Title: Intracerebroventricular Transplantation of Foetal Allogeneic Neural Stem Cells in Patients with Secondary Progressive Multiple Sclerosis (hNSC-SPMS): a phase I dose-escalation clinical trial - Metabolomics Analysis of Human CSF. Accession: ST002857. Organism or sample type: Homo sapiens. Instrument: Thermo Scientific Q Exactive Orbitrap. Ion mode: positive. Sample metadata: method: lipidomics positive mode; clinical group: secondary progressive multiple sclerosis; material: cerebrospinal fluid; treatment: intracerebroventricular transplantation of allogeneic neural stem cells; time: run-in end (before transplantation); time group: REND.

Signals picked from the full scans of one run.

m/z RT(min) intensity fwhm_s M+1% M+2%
204.9933 1.31 3.5e4 14 - -
202.1287 1.31 3.4e4 17 - -
467.2619 1.31 3.2e4 14 - -
158.1175 1.31 2.9e4 13 - -
258.9974 1.31 2.4e4 12 - -
284.9723 1.31 2.3e4 15 - -
325.0229 1.33 6.5e4 87 - -
596.2021 1.33 5.0e4 60 - -
556.4415 1.33 3.9e4 15 - -
431.0035 1.33 3.4e4 10 - -
200.0230 1.33 3.1e4 49 - -
307.0122 1.33 3.0e4 10 - -
426.9870 1.33 2.4e4 9 - -
471.0186 1.33 2.3e4 12 - -
364.9788 1.33 2.1e4 6 - -
161.0658 1.35 2.2e5 128 - -
367.0701 1.35 6.0e4 66 - -
230.2476 1.35 5.3e4 31 - -
335.1252 1.35 5.3e4 14 - -
486.9958 1.35 3.1e4 13 - -
144.0324 1.35 3.0e4 14 - -
202.0560 1.35 2.8e4 15 - -
176.9829 1.35 2.7e4 8 - -
493.0126 1.35 2.3e4 8 - -
154.0974 1.35 2.3e4 13 - -
153.1022 1.35 1.5e4 5 - -
496.3396 1.38 8.9e4 6 - -
486.0947 1.38 4.9e4 10 - -
468.3893 1.38 3.8e4 12 - -
210.1202 1.38 3.4e4 36 - -
368.3158 1.38 3.0e4 9 - -
390.2976 1.38 2.9e4 13 - -
305.1092 1.38 2.8e4 15 - -
228.2322 1.40 6.6e4 10 - -
200.2009 1.40 5.7e4 9 - -
350.3052 1.40 4.5e4 23 - -
158.0488 1.40 3.6e4 57 - -
426.3687 1.40 3.2e4 9 - -
226.1800 1.40 2.3e4 13 - -
243.1188 1.40 1.9e4 6 - -
301.1407 1.42 1.3e5 10 - -
296.2585 1.42 1.2e5 18 - -
205.0859 1.42 7.2e4 17 - -
279.2318 1.42 5.2e4 41 - -
209.0809 1.42 4.5e4 15 - -
267.1716 1.42 3.5e4 9 - -
424.3638 1.42 3.4e4 9 - -
265.1679 1.42 2.4e4 14 - -
527.3193 1.42 2.2e4 5 - -
299.2213 1.42 2.1e4 12 - -
278.2478 1.44 4.4e4 10 - -
390.0171 1.44 2.4e4 12 - -
277.1755 1.44 2.2e4 14 - -
521.1178 1.46 1.6e5 6 44 -
561.1103 1.46 1.5e5 6 40 -
597.1807 1.46 9.8e4 5 - -
577.0839 1.46 7.7e4 5 - -
388.3168 1.46 5.5e4 5 - -
354.3111 1.46 3.9e4 14 - -
346.1258 1.46 3.5e4 36 - -
418.2220 1.46 3.5e4 15 - -
218.1065 1.46 2.6e4 12 - -
347.1213 1.46 2.2e4 10 - -
385.2432 1.48 1.6e5 5 - -
618.1009 1.48 1.0e5 8 - -
303.2527 1.48 1.0e5 5 - -
487.0924 1.48 9.2e4 9 39 -
399.2503 1.48 4.5e4 6 - -
503.1065 1.48 3.1e4 10 - -
503.0663 1.48 3.1e4 6 - -
596.2228 1.48 3.1e4 10 - -
167.1542 1.48 2.6e4 41 - -
569.1917 1.48 2.4e4 13 - -
381.1670 1.48 2.2e4 10 - -
422.1331 1.50 9.6e4 6 - -
342.0713 1.50 4.8e4 76 - -
434.1385 1.50 4.4e4 5 - -
348.2891 1.50 4.3e4 17 - -
705.2110 1.50 3.4e4 63 - -
376.3184 1.53 1.0e5 5 - -
133.0127 1.53 9.4e4 5 - -
173.1285 1.53 4.6e4 178 - -
128.1071 1.53 3.5e4 18 - -
265.0891 1.55 2.0e5 9 - -
242.0728 1.55 2.0e5 5 - -
243.0708 1.55 1.9e5 5 - -
341.0534 1.55 1.8e5 9 - -
265.0191 1.55 1.0e5 11 - -
147.0625 1.55 7.6e4 7 - -
270.9752 1.55 6.4e4 9 - -
345.0673 1.55 6.4e4 10 - -
358.0495 1.55 6.4e4 24 - -
329.0352 1.55 6.3e4 9 - -
247.0117 1.55 6.2e4 15 - -
298.3463 1.55 5.8e4 7 - -
341.0017 1.55 3.8e4 13 - -
162.0665 1.55 3.1e4 56 - -
329.1262 1.57 1.9e5 14 - -
192.9794 1.57 1.8e5 10 - -
177.1248 1.57 1.8e5 10 - -
125.0999 1.57 1.7e5 10 - -
359.0623 1.57 1.7e5 10 - -
193.0501 1.57 1.2e5 11 - -
370.9001 1.57 1.1e5 9 - -
134.6391 1.57 9.3e4 11 - -
382.0437 1.57 8.3e4 14 - -
327.0562 1.57 8.3e4 9 - -
438.6109 1.57 7.3e4 7 - -
290.0579 1.57 7.3e4 12 - -
418.1247 1.57 7.2e4 9 - -
339.0926 1.57 5.8e4 9 - -
252.0347 1.59 2.1e5 10 - -
170.0341 1.59 1.9e5 9 - -
133.0132 1.59 1.6e5 7 - -
266.0867 1.59 1.5e5 9 - -
253.0161 1.59 1.5e5 9 - -
288.0786 1.59 1.3e5 12 - -
254.0139 1.59 1.3e5 6 - -
410.3740 1.59 1.3e5 12 - -
159.0327 1.59 1.2e5 60 - -
270.0678 1.59 1.1e5 9 - -
374.3023 1.59 1.1e5 7 - -
253.9963 1.59 1.0e5 9 - -
194.0705 1.59 1.0e5 6 - -
286.0088 1.59 9.9e4 12 - -
298.2738 1.59 9.0e4 12 - -
206.0431 1.59 7.1e4 9 - -
271.0655 1.59 7.0e4 10 - -
291.0380 1.59 6.9e4 14 - -
345.1014 1.59 6.7e4 17 - -
234.0067 1.59 6.4e4 9 - -
178.4746 1.59 6.2e4 9 - -
176.9848 1.59 5.7e4 6 - -
268.0343 1.59 5.6e4 9 - -
257.2110 1.59 4.4e4 13 - -
146.1539 1.59 2.8e4 18 - -
263.2366 1.61 2.2e5 7 24 -
286.0989 1.61 2.1e5 12 - -
209.0288 1.61 2.0e5 9 - -
331.1055 1.61 2.0e5 15 - -
287.0967 1.61 1.6e5 11 - -
194.0298 1.61 1.5e5 9 - -
415.0873 1.61 1.5e5 15 - -
308.0253 1.61 1.3e5 10 - -
433.0627 1.61 1.2e5 15 - -
289.0761 1.61 1.1e5 11 - -
208.0398 1.61 1.0e5 7 - -
210.0108 1.61 9.9e4 9 - -
268.0888 1.61 9.2e4 11 - -
235.1177 1.61 8.9e4 9 - -
255.1076 1.61 7.8e4 16 - -
269.9775 1.61 6.5e4 10 - -
191.0553 1.61 5.7e4 7 - -
176.0192 1.61 5.6e4 5 - -
254.1277 1.61 5.5e4 10 - -
743.2398 1.61 4.9e4 11 - -
425.1089 1.63 2.2e5 5 33 -
449.0788 1.63 1.6e5 14 - -
357.0495 1.63 1.6e5 17 - -
238.0783 1.63 9.9e4 4 - -
489.0571 1.63 8.5e4 9 - -
466.1042 1.63 7.4e4 7 - -
417.0329 1.63 5.9e4 11 - -
245.2261 1.63 5.8e4 11 - -
383.0467 1.63 4.6e4 57 - -
441.2246 1.63 4.3e4 11 - -
302.2447 1.63 3.7e4 6 - -
670.2176 1.63 3.7e4 11 - -
373.2943 1.65 2.2e5 15 - -
589.3266 1.65 1.6e5 4 - -
435.0547 1.65 1.6e5 7 - -
413.0733 1.65 1.5e5 9 - -
361.0070 1.65 1.2e5 7 - -
397.2926 1.65 1.2e5 17 - -
531.2736 1.65 1.1e5 5 - -
339.2890 1.65 1.1e5 16 - -
473.0812 1.65 9.5e4 9 - -
471.0602 1.65 8.2e4 14 - -
431.3476 1.65 7.5e4 16 - -
533.1385 1.65 7.5e4 5 - -
411.2504 1.65 7.3e4 16 - -
320.2555 1.65 6.8e4 7 - -
356.3271 1.65 4.9e4 5 - -
227.2003 1.65 3.5e4 11 - -
399.1777 1.65 3.3e4 7 - -
413.2654 1.65 3.2e4 7 - -
139.1229 1.65 2.8e4 26 - -
390.3208 1.67 9.7e4 14 - -
403.2325 1.67 5.1e4 11 - -
281.2474 1.67 4.4e4 10 - -
420.3311 1.67 4.1e4 12 - -
329.1591 1.67 3.9e4 9 - -
274.2737 1.67 3.7e4 17 - -
279.1479 1.67 3.3e4 34 - -
332.3309 1.69 7.7e4 17 - -
483.2710 1.69 4.8e4 11 - -
199.0389 1.69 3.5e4 12 - -
277.1758 1.69 3.2e4 10 - -
387.3100 1.71 1.8e5 5 27 -
427.3028 1.71 9.6e4 6 - -
423.2137 1.71 4.3e4 11 - -
269.2471 1.71 4.0e4 19 - -
630.1723 1.73 2.2e5 5 66 46
671.1982 1.73 2.0e5 5 64 -
635.1285 1.73 1.2e5 6 - -
447.0994 1.73 1.0e5 10 - -
595.1361 1.73 8.3e4 8 - -
651.1020 1.73 7.3e4 5 - -
179.0763 1.73 4.6e4 15 - -
305.1094 1.73 3.3e4 9 - -
204.1165 1.73 3.1e4 5 - -
371.3157 1.73 3.1e4 6 - -
262.1495 1.73 2.5e4 6 - -
389.0149 1.75 5.4e4 12 - -
556.4414 1.75 4.7e4 9 - -
299.2577 1.75 4.7e4 40 - -
244.1028 1.75 3.9e4 30 - -
201.0627 1.75 3.8e4 10 - -
204.0899 1.75 3.7e4 10 - -
222.0049 1.75 3.3e4 8 - -
412.3891 1.77 1.9e5 5 - -
376.3180 1.77 1.8e5 6 - -
468.3889 1.77 5.6e4 11 - -
512.4154 1.77 5.4e4 31 - -
322.9896 1.77 5.2e4 17 - -
346.1256 1.77 3.8e4 14 - -
597.1800 1.77 3.7e4 8 - -
279.2318 1.77 3.0e4 9 - -
205.0857 1.77 2.9e4 11 - -
304.2609 1.79 1.5e5 5 - -
331.2835 1.79 1.2e5 5 - -
521.1173 1.79 1.0e5 14 51 -
496.3396 1.79 9.9e4 9 - -
319.2993 1.79 8.1e4 17 - -
265.2524 1.81 1.8e5 7 - -
614.4820 1.81 5.9e4 9 - -
203.0763 1.81 5.8e4 69 - -
158.0487 1.81 3.9e4 14 - -
581.1144 1.83 2.2e5 5 - -
125.0998 1.83 2.0e5 12 - -
354.2846 1.83 1.1e5 148 - -
266.0866 1.83 1.0e5 16 - -
143.0551 1.83 8.3e4 76 - -
177.0797 1.83 5.6e4 14 - -
437.2718 1.83 5.2e4 9 - -
228.0258 1.83 5.1e4 11 - -
339.0384 1.83 5.0e4 21 - -
424.3633 1.83 4.8e4 14 - -
361.1022 1.83 4.7e4 17 - -
228.1593 1.83 3.9e4 81 - -
370.8986 1.85 1.7e5 11 - -
167.0483 1.85 8.3e4 27 - -
570.4572 1.85 6.0e4 19 - -
705.2112 1.85 5.0e4 19 - -
263.1337 1.85 4.8e4 16 - -
326.3782 1.85 4.5e4 9 - -
461.2891 1.85 4.3e4 50 - -
287.0064 1.85 3.4e4 11 - -
405.1062 1.88 1.8e5 6 - -
422.1336 1.88 1.0e5 7 - -
526.4316 1.88 7.5e4 15 - -
239.1488 1.88 4.2e4 114 - -
776.2307 1.88 3.3e4 6 - -
385.2430 1.90 1.9e5 6 - -
285.2421 1.90 1.9e5 9 - -
303.2527 1.90 1.1e5 7 - -
545.0793 1.90 6.2e4 10 - -
422.3097 1.90 4.9e4 11 - -
267.0342 1.92 2.2e5 7 - -
499.1274 1.92 2.2e5 5 - -
285.0267 1.92 1.9e5 10 - -
230.9981 1.92 1.8e5 7 - -
303.0547 1.92 1.7e5 10 - -
177.1248 1.92 1.6e5 7 - -
212.0806 1.92 1.5e5 9 - -
213.0608 1.92 1.5e5 10 - -
153.0032 1.92 1.5e5 6 - -
253.0164 1.92 1.5e5 7 - -
192.9798 1.92 1.4e5 6 - -
287.0967 1.92 1.4e5 9 - -
252.1481 1.92 1.2e5 6 - -
170.0341 1.92 1.1e5 10 - -
134.6390 1.92 9.1e4 7 - -
270.0685 1.92 8.9e4 6 - -
193.0501 1.92 8.8e4 6 - -
267.9978 1.92 8.6e4 12 - -
253.9963 1.92 8.4e4 9 - -
176.9848 1.92 8.3e4 7 - -
254.0140 1.92 8.3e4 5 - -
361.1160 1.92 7.6e4 5 - -
327.0565 1.92 7.5e4 7 - -
482.4043 1.92 7.4e4 19 - -
208.0399 1.92 7.0e4 12 - -
438.6107 1.92 6.3e4 11 - -
295.1752 1.92 6.3e4 10 - -
158.9723 1.92 6.0e4 17 - -
163.0616 1.92 6.0e4 7 - -
206.0432 1.92 5.7e4 9 - -
407.2249 1.92 5.6e4 5 - -
278.2475 1.92 5.3e4 15 - -
327.1468 1.92 5.2e4 10 - -
451.0749 1.92 5.0e4 16 - -
234.0067 1.92 4.8e4 9 - -
242.0728 1.94 1.9e5 12 - -
171.0139 1.94 1.9e5 7 - -
243.0709 1.94 1.8e5 7 - -
286.0990 1.94 1.8e5 9 - -
252.0348 1.94 1.5e5 7 - -
266.0691 1.94 1.5e5 15 - -
308.0256 1.94 1.3e5 12 - -
357.0487 1.94 1.2e5 11 - -
153.0208 1.94 1.2e5 7 - -
265.0895 1.94 1.0e5 9 - -
522.2040 1.94 9.6e4 9 - -
288.0791 1.94 9.2e4 12 - -
248.9880 1.94 7.9e4 12 - -
438.3786 1.94 7.7e4 19 - -
345.0675 1.94 7.3e4 15 - -
147.0625 1.94 6.9e4 15 - -
193.0163 1.94 6.6e4 9 - -
345.1013 1.94 6.3e4 6 - -
567.1021 1.94 6.1e4 10 - -
178.4748 1.94 5.7e4 7 - -
269.9774 1.94 5.1e4 12 - -
536.2196 1.94 4.9e4 10 - -
670.2424 1.94 4.9e4 30 - -
271.0657 1.94 4.6e4 12 - -
745.2172 1.96 1.1e5 4 - -
704.1884 1.96 1.1e5 5 - -
433.0837 1.96 1.0e5 10 - -
709.1473 1.96 9.0e4 4 - -
223.1556 1.96 6.1e4 14 - -
762.1781 1.96 4.8e4 20 - -
381.1668 1.96 3.6e4 14 - -
547.1182 1.98 2.0e5 7 44 -
475.0940 1.98 2.0e5 6 - -
561.0973 1.98 1.9e5 7 43 -
360.0274 1.98 1.6e5 7 - -
326.9646 1.98 1.5e5 6 - -
410.3742 1.98 1.5e5 7 - -
382.0438 1.98 1.4e5 10 - -
374.3023 1.98 1.3e5 10 - -
523.0689 1.98 1.3e5 7 - -
344.9763 1.98 1.2e5 5 - -
401.0756 1.98 1.1e5 9 - -
605.1783 1.98 1.1e5 5 - -
324.9860 1.98 8.4e4 11 - -
627.1599 1.98 7.6e4 4 - -
433.0470 1.98 7.1e4 6 - -
596.1357 1.98 6.1e4 11 - -
335.2939 1.98 6.1e4 7 - -
199.9990 2.00 1.2e5 96 - -
361.0068 2.00 5.3e4 11 - -
227.1059 2.00 3.4e4 12 - -
589.3272 2.02 1.6e5 7 - -
302.2449 2.02 1.4e5 6 - -
471.0599 2.02 1.2e5 11 - -
531.2739 2.02 1.1e5 5 - -
420.1533 2.02 1.0e5 5 - -
245.2262 2.02 9.7e4 7 - -
238.0781 2.02 9.6e4 7 - -
239.0760 2.02 8.1e4 12 - -
642.2092 2.06 1.2e5 7 - -
341.3052 2.06 6.6e4 52 - -
540.4464 2.06 4.8e4 9 - -
175.0640 2.06 3.2e4 10 - -
228.1594 2.08 3.6e4 58 - -
387.3101 2.10 1.9e5 6 - -
452.3945 2.10 7.2e4 11 - -
563.0921 2.10 6.6e4 11 - -
195.1227 2.10 6.1e4 119 - -
496.4202 2.10 6.1e4 12 - -
389.0149 2.10 3.7e4 17 - -
427.3024 2.12 6.5e4 5 - -
255.2315 2.12 2.5e4 11 - -
393.2902 2.14 1.5e5 6 - -
659.2871 2.14 9.1e4 5 - -
597.1146 2.14 5.9e4 27 50 -
297.2784 2.14 5.2e4 9 - -
192.0733 2.14 4.3e4 10 - -
221.0857 2.14 3.9e4 17 - -
412.3885 2.17 1.2e5 9 - -
612.2166 2.17 6.2e4 7 - -
319.2995 2.17 5.2e4 7 - -
479.3919 2.17 4.9e4 11 - -
322.9898 2.17 4.4e4 9 - -
301.0654 2.17 3.6e4 6 - -
581.1144 2.19 2.1e5 9 42 36
370.9035 2.19 1.8e5 7 38 -
536.1656 2.19 1.4e5 9 - -
613.1447 2.19 1.3e5 7 - -
553.8155 2.19 8.9e4 4 - -
610.2383 2.19 8.1e4 11 57 -
342.0540 2.19 6.5e4 5 - -
267.9979 2.19 5.6e4 15 - -
266.9892 2.19 5.3e4 9 - -
420.3315 2.19 4.7e4 26 - -
507.1566 2.19 3.7e4 6 - -
563.1654 2.19 3.7e4 10 - -
332.1193 2.19 3.5e4 10 - -
